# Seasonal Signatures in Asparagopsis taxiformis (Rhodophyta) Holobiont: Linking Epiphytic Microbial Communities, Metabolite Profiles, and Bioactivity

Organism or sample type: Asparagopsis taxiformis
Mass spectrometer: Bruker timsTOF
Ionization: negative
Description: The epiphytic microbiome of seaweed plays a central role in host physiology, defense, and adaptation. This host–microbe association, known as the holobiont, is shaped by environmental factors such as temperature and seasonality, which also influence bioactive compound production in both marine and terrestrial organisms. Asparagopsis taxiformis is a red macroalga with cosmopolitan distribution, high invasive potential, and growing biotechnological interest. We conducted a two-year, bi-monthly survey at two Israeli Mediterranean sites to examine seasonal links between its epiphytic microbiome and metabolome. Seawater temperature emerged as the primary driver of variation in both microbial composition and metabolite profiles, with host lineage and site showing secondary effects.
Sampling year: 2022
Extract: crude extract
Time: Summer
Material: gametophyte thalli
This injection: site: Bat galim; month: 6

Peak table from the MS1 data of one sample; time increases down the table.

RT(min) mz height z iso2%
0.14 244.9066 1.3e3 - -
0.18 262.9078 1.4e3 - -
0.21 204.9712 1.4e3 - -
0.28 255.2334 1.3e3 - -
0.30 264.9264 1.4e3 - -
0.35 440.8610 1.1e3 - -
0.36 346.8476 1.4e3 - -
0.56 269.0136 2.3e3 - -
0.59 330.0236 1.9e3 - -
0.59 252.7372 1.4e3 - -
0.62 284.9943 1.9e3 - -
0.62 101.0095 1.6e3 - -
0.67 302.9885 1.7e3 - -
0.82 261.8378 1.2e3 - -
0.85 336.8133 2.0e3 - -
0.87 332.8181 1.4e3 - -
1.34 255.2334 1.2e3 - -
1.47 280.9049 2.1e3 - -
1.54 124.9382 1.5e3 - -
1.64 100.9732 2.1e3 - -
1.64 122.9412 1.9e3 - -
1.68 140.9659 1.3e3 - -
1.70 264.9263 1.3e3 - -
1.70 314.8812 1.3e3 - -
1.80 327.8648 1.4e3 - -
1.82 159.0152 1.6e3 - -
1.82 246.9300 1.3e3 - -
1.89 297.8861 1.5e3 - -
1.90 116.9507 2.1e3 - -
1.92 322.8632 2.2e3 - -
1.94 285.8793 1.8e3 - -
1.97 428.8268 1.4e3 - -
2.19 358.8567 1.4e3 - -
2.21 202.8674 1.9e3 - -
2.25 388.8349 2.2e3 - -
2.25 218.0070 1.2e3 - -
2.28 346.8776 1.5e3 - -
2.28 203.0235 1.2e3 - -
2.30 206.8623 1.5e3 - -
2.37 297.8867 1.6e3 - -
2.38 198.9542 1.6e3 - -
2.50 358.8587 1.2e3 - -
2.54 330.8730 1.0e3 - -
2.69 305.8757 1.6e3 - -
2.69 346.8787 1.5e3 - -
2.71 428.8272 1.5e3 - -
2.74 330.8731 1.2e3 - -
2.76 100.9732 1.8e3 - -
2.81 338.8608 1.4e3 - -
2.93 304.9187 1.1e3 - -
3.02 358.8579 1.3e3 - -
3.04 494.7989 1.4e3 - -
3.07 346.8472 1.2e3 - -
3.12 305.8754 1.3e3 - -
3.28 198.9541 1.6e3 - -
3.28 304.9188 1.2e3 - -
3.28 255.2334 1.2e3 - -
3.36 162.9603 1.3e3 - -
3.40 305.8759 1.4e3 - -
3.41 280.9022 1.3e3 - -
3.57 256.8915 1.1e3 - -
3.60 264.9261 2.2e3 - -
3.60 346.8785 1.4e3 - -
3.60 330.8740 1.4e3 - -
3.62 198.9543 1.7e3 - -
3.62 391.8440 1.2e3 - -
3.65 194.8761 2.3e3 - -
3.65 334.8156 1.5e3 - -
3.67 192.8789 1.8e3 - -
3.72 338.8610 1.3e3 - -
3.72 196.8727 1.2e3 - -
3.72 411.8408 1.2e3 - -
3.74 330.8743 1.4e3 - -
3.76 494.7994 1.6e3 - -
3.81 100.9733 1.4e3 - -
3.82 204.9715 1.5e3 - -
3.86 304.9192 1.4e3 - -
3.89 300.8962 1.6e3 - -
3.91 341.8698 2.2e3 - -
3.91 174.9928 1.3e3 - -
3.91 411.8404 1.1e3 - -
3.94 358.8589 1.4e3 - -
3.96 410.8260 1.5e3 - -
3.96 452.8111 1.3e3 - -
4.01 198.9541 1.3e3 - -
4.05 262.9078 2.0e3 - -
4.10 370.8896 1.3e3 - -
4.13 414.8490 2.1e3 - -
4.20 308.8843 2.3e3 - -
4.20 306.8978 2.3e3 - -
4.20 238.8263 1.5e3 - -
4.22 255.9018 1.4e3 - -
4.22 198.9541 1.4e3 - -
4.22 411.8398 1.3e3 - -
4.29 422.8354 1.2e3 - -
4.30 204.9710 1.9e3 - -
4.30 206.9386 1.4e3 - -
4.30 428.8286 1.4e3 - -
4.39 450.8191 1.5e3 - -
4.42 346.8469 1.6e3 - -
4.51 361.8670 2.0e3 - -
4.51 246.9301 2.0e3 - -
4.51 352.8648 1.7e3 - -
4.53 417.8573 2.0e3 - -
4.53 144.9650 1.4e3 - -
4.55 255.2337 1.6e3 - -
4.56 531.2549 1.5e3 - -
4.58 451.3293 2.3e3 - -
4.58 300.8963 1.3e3 - -
4.61 540.8100 1.1e3 - -
4.70 467.8314 1.2e3 - -
4.72 450.8427 1.1e3 - -
4.79 410.6877 2.2e3 - -
4.79 418.6794 2.1e3 - -
4.80 612.7979 1.2e3 - -
4.82 370.8898 1.3e3 - -
4.82 606.7820 1.2e3 - -
4.89 330.7213 1.5e3 - -
4.89 410.8253 1.4e3 - -
4.91 397.8604 2.1e3 - -
4.91 301.0528 1.2e3 - -
4.99 347.8871 1.5e3 - -
5.06 144.9651 1.7e3 - -
5.08 181.1347 1.8e3 - -
5.09 361.8680 1.1e3 - -
5.18 299.0451 2.2e3 - -
5.20 374.6710 2.2e3 - -
5.25 241.0756 1.8e3 - -
5.29 162.8413 1.9e3 - -
5.29 612.7979 1.5e3 - -
5.33 301.0529 2.2e3 - -
5.35 331.1310 1.7e3 - -
5.42 498.1273 1.4e3 - -
5.44 500.1255 1.8e3 - -
5.46 524.1646 1.5e3 - -
5.48 567.0799 1.8e3 - -
5.50 206.1555 2.2e3 - -
5.56 522.8067 1.1e3 - -
5.57 452.6400 1.9e3 - -
5.63 416.8994 1.4e3 - -
5.65 311.8929 2.1e3 - -
5.65 344.8786 2.1e3 - -
5.65 252.7517 1.8e3 - -
5.65 250.7540 1.4e3 - -
5.67 397.8606 1.8e3 - -
5.67 116.9508 1.5e3 - -
5.72 410.8256 1.0e3 - -
5.74 450.8418 1.5e3 - -
5.78 536.5851 1.4e3 - -
5.83 417.8575 1.7e3 - -
5.84 270.9431 2.2e3 - -
5.84 246.9307 1.7e3 - -
5.88 367.8831 1.8e3 - -
5.91 540.8115 1.2e3 - -
5.96 456.8349 2.2e3 - -
6.03 519.1498 1.7e3 - -
6.03 184.9683 1.4e3 - -
6.07 195.1394 2.1e3 - -
6.07 204.9711 2.0e3 - -
6.07 522.8072 1.8e3 - -
6.10 308.1874 1.9e3 - -
6.10 447.2161 1.6e3 - -
6.14 612.7975 2.1e3 - -
6.15 362.1101 2.1e3 - -
6.17 415.1515 1.8e3 - -
6.19 276.7924 2.1e3 - -
6.21 248.7562 2.2e3 - -
6.32 376.9073 2.0e3 - -
6.36 223.0290 2.4e3 - -
6.36 546.8257 1.9e3 - -
6.37 286.8911 1.3e3 - -
6.39 352.8646 1.8e3 - -
6.42 562.8001 1.1e3 - -
6.44 246.9428 1.6e3 - -
6.44 144.9648 1.6e3 - -
6.46 587.3079 1.4e3 - -
6.53 241.2177 1.6e3 - -
6.55 335.2225 1.4e3 - -
6.63 465.0927 1.9e3 - -
6.63 467.0902 1.7e3 - -
6.65 655.0388 1.7e3 - -
6.65 527.0939 1.4e3 - -
6.67 618.5802 2.2e3 - -
6.67 355.1563 2.0e3 - -
6.67 513.0789 1.5e3 - -
6.69 128.9332 2.4e3 - -
6.69 367.2163 2.2e3 - -
6.73 194.9062 1.6e3 - -
6.77 144.9759 2.2e3 - -
6.77 612.7986 1.6e3 - -
6.81 335.2236 2.2e3 - -
6.81 144.9650 1.3e3 - -
6.87 499.1365 2.3e3 - -
6.87 579.0643 1.7e3 - -
6.87 557.0736 1.2e3 - -
6.90 473.1003 2.4e3 - -
6.90 475.0929 1.8e3 - -
6.90 539.0718 1.7e3 - -
6.92 517.0811 1.7e3 - -
6.92 735.0273 1.3e3 - -
